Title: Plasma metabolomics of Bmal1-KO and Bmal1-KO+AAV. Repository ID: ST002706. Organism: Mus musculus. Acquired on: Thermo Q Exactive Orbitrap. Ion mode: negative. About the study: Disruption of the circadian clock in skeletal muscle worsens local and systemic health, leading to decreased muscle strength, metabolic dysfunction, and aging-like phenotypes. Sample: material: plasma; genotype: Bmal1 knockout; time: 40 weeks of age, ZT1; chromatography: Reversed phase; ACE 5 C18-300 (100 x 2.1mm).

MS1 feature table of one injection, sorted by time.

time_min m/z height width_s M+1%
0.95 115.003 9.0e4 2 -
0.95 222.098 8.8e4 1 -
0.96 466.117 5.7e5 2 18
0.96 207.014 5.4e5 7 -
0.96 780.188 4.7e5 2 31
0.96 287.053 3.7e5 2 -
0.96 650.123 2.9e5 2 -
0.96 297.109 2.5e5 1 -
0.96 597.184 2.2e5 2 -
0.96 796.163 2.1e5 1 -
0.96 802.168 2.0e5 2 -
0.96 231.008 1.9e5 2 -
0.96 355.066 1.8e5 1 -
0.96 349.040 1.7e5 2 -
0.96 374.997 1.2e5 2 -
0.96 169.057 1.1e5 1 -
0.96 174.041 1.1e5 3 -
0.96 979.160 9.4e4 1 -
0.96 758.204 7.2e5 2 22
0.96 190.017 3.1e5 2 -
0.96 161.009 3.1e5 2 -
0.96 460.109 1.9e5 1 -
0.96 728.256 1.5e5 1 -
0.96 529.139 9.9e4 1 -
0.96 248.078 9.7e4 1 -
0.96 665.094 3.6e5 2 -
0.96 190.036 3.5e5 2 -
0.96 438.077 2.2e5 3 -
0.96 86.023 2.0e5 2 -
0.96 198.049 1.7e5 2 -
0.96 575.203 1.7e5 1 -
0.96 290.660 1.6e5 2 -
0.96 553.222 1.6e5 1 -
0.96 274.105 1.2e5 1 -
0.96 307.079 7.9e4 1 -
0.97 203.103 2.3e5 2 -
0.97 889.272 1.4e5 2 -
0.97 202.091 9.0e4 7 -
0.97 867.294 1.6e5 2 -
0.97 651.096 1.5e5 2 -
0.97 341.998 5.5e5 3 -
0.97 658.066 3.0e5 3 32
0.97 295.091 1.8e5 5 -
0.97 845.313 8.0e4 1 -
0.98 289.068 5.1e5 8 -
0.98 714.242 3.9e5 2 -
0.98 426.082 2.2e5 2 -
0.98 87.031 1.8e5 3 -
0.98 607.127 4.6e5 3 -
0.98 245.077 2.2e5 4 -
0.98 629.108 5.2e5 3 -
0.98 737.225 3.9e5 2 -
0.98 636.084 3.3e5 3 64
0.98 187.071 3.2e5 2 -
0.98 114.055 3.1e5 7 -
0.98 158.046 1.7e5 3 -
0.99 143.082 8.9e4 6 -
0.99 157.098 3.7e5 6 -
0.99 86.024 3.1e5 2 -
0.99 72.897 2.2e5 6 -
0.99 188.104 2.1e5 2 -
0.99 87.029 7.9e4 2 -
1.00 942.214 3.2e5 2 -
1.00 921.228 2.8e5 3 -
1.00 416.098 2.0e5 8 -
1.00 899.251 1.6e5 4 -
1.00 103.003 3.1e5 3 -
1.00 913.220 1.8e5 5 -
1.01 88.036 1.9e5 2 -
1.01 290.612 1.7e5 1 -
1.01 118.051 8.1e4 2 -
1.01 647.085 2.1e5 3 -
1.01 905.381 1.5e5 2 -
1.02 254.981 6.4e5 4 -
1.02 788.244 4.0e5 2 -
1.02 206.102 3.7e5 2 -
1.02 86.024 2.3e5 4 -
1.02 391.046 2.0e5 4 -
1.02 159.114 1.8e5 4 -
1.02 98.955 1.5e5 2 -
1.02 356.991 4.5e5 4 -
1.02 226.996 2.4e5 2 -
1.02 354.991 6.4e5 4 -
1.02 474.168 5.5e5 2 -
1.02 782.235 1.4e5 2 -
1.02 87.031 1.2e5 3 -
1.03 645.088 3.0e5 3 -
1.03 608.162 1.8e5 3 -
1.03 637.090 1.5e5 1 -
1.03 936.206 1.6e5 1 -
1.03 247.062 4.0e5 3 -
1.03 355.995 2.0e5 2 -
1.04 88.036 1.8e5 2 -
1.04 935.198 3.7e5 8 -
1.04 307.081 1.5e5 3 -
1.04 290.613 1.3e5 2 -
1.04 390.051 3.5e5 7 -
1.05 920.230 7.2e5 7 -
1.05 941.210 6.5e5 10 -
1.05 194.049 4.3e5 3 -
1.05 168.014 3.2e5 3 -
1.05 486.140 2.4e5 2 -
1.05 957.181 2.3e5 6 -
1.05 667.067 1.2e5 2 -
1.05 126.905 2.9e5 12 -
1.05 155.046 1.9e5 1 -
1.05 480.091 1.4e5 3 -
1.05 102.019 1.9e5 3 -
1.05 88.012 1.3e5 1 -
1.05 92.006 1.0e5 1 -
1.06 173.093 3.5e5 3 -
1.06 176.993 2.4e5 3 -
1.06 937.197 1.2e5 2 -
1.06 98.949 1.1e5 2 -
1.06 403.061 4.5e5 10 -
1.06 943.213 1.4e5 1 -
1.06 100.003 9.9e4 2 -
1.07 644.113 2.1e5 6 -
1.07 103.040 1.3e5 2 -
1.07 665.093 4.6e5 6 25
1.07 671.100 4.3e5 7 -
1.07 963.192 3.0e5 4 39
1.07 112.040 2.4e5 4 -
1.07 349.040 1.9e5 6 -
1.07 331.037 1.8e5 10 -
1.07 488.119 1.8e5 2 -
1.07 144.967 1.3e5 4 -
1.07 340.001 1.1e5 2 -
1.07 243.019 9.5e4 1 -
1.07 174.041 9.1e4 4 -
1.07 411.030 4.5e5 13 -
1.07 347.004 1.4e5 2 -
1.07 979.163 1.2e5 4 -
1.08 404.064 8.8e4 4 -
1.08 189.003 1.7e5 3 -
1.08 88.036 8.7e4 2 -
1.08 105.960 1.6e5 3 -
1.08 438.078 1.1e5 6 -
1.09 196.028 6.3e5 4 -
1.09 958.181 8.6e4 5 -
1.09 725.104 8.2e4 2 -
1.09 640.091 9.0e4 1 -
1.09 87.031 8.6e4 2 -
1.10 352.025 1.1e5 8 -
1.10 201.135 1.1e5 2 -
1.10 115.934 8.5e4 2 -
1.10 92.006 8.0e4 1 -
1.10 233.936 1.0e5 2 -
1.10 340.001 9.1e4 4 -
1.10 182.997 4.1e5 3 -
1.10 659.079 9.7e4 6 -
1.10 183.848 9.3e4 2 -
1.11 94.925 7.0e5 2 -
1.11 687.073 2.2e5 6 35
1.11 353.018 8.5e4 4 -
1.11 348.001 3.0e5 6 26
1.11 425.043 1.4e5 5 -
1.11 672.105 1.1e5 5 -
1.11 371.022 3.9e5 9 -
1.11 290.576 1.2e5 2 -
1.11 358.031 1.0e5 8 -
1.12 709.056 1.0e5 4 -
1.12 160.842 3.1e5 5 -
1.12 386.998 1.8e5 9 -
1.12 430.961 8.3e4 5 -
1.13 162.839 3.1e5 5 -
1.13 195.811 2.1e5 3 -
1.13 199.805 1.4e5 2 -
1.13 693.084 1.3e5 5 32
1.13 239.077 2.8e5 3 13
1.13 197.807 2.6e5 3 -
1.13 164.947 9.3e4 3 -
1.13 388.997 8.1e4 5 -
1.14 291.596 1.5e5 2 -
1.14 164.836 1.1e5 3 -
1.14 190.973 1.5e5 2 -
1.14 187.109 1.0e5 3 -
1.14 447.085 9.4e4 2 -
1.15 452.962 9.2e4 4 -
1.15 416.985 7.8e4 3 -
1.15 433.015 1.4e5 6 -
1.15 290.562 1.3e5 1 -
1.15 201.988 1.2e5 2 -
1.15 228.903 8.1e4 2 -
1.15 268.801 8.1e4 4 -
1.15 71.013 2.8e5 3 -
1.15 152.883 2.7e5 6 -
1.15 110.899 1.8e5 7 -
1.15 204.004 1.6e5 2 -
1.15 154.880 8.7e4 4 -
1.16 229.048 5.6e5 4 14
1.16 414.988 2.2e5 7 -
1.16 450.963 1.3e5 6 -
1.16 410.977 1.2e5 7 -
1.16 415.183 8.7e4 3 -
1.16 210.842 8.3e4 2 -
1.16 214.033 8.1e4 1 -
1.16 357.028 6.9e5 11 -
1.16 150.886 2.3e5 5 -
1.16 108.902 2.2e5 8 -
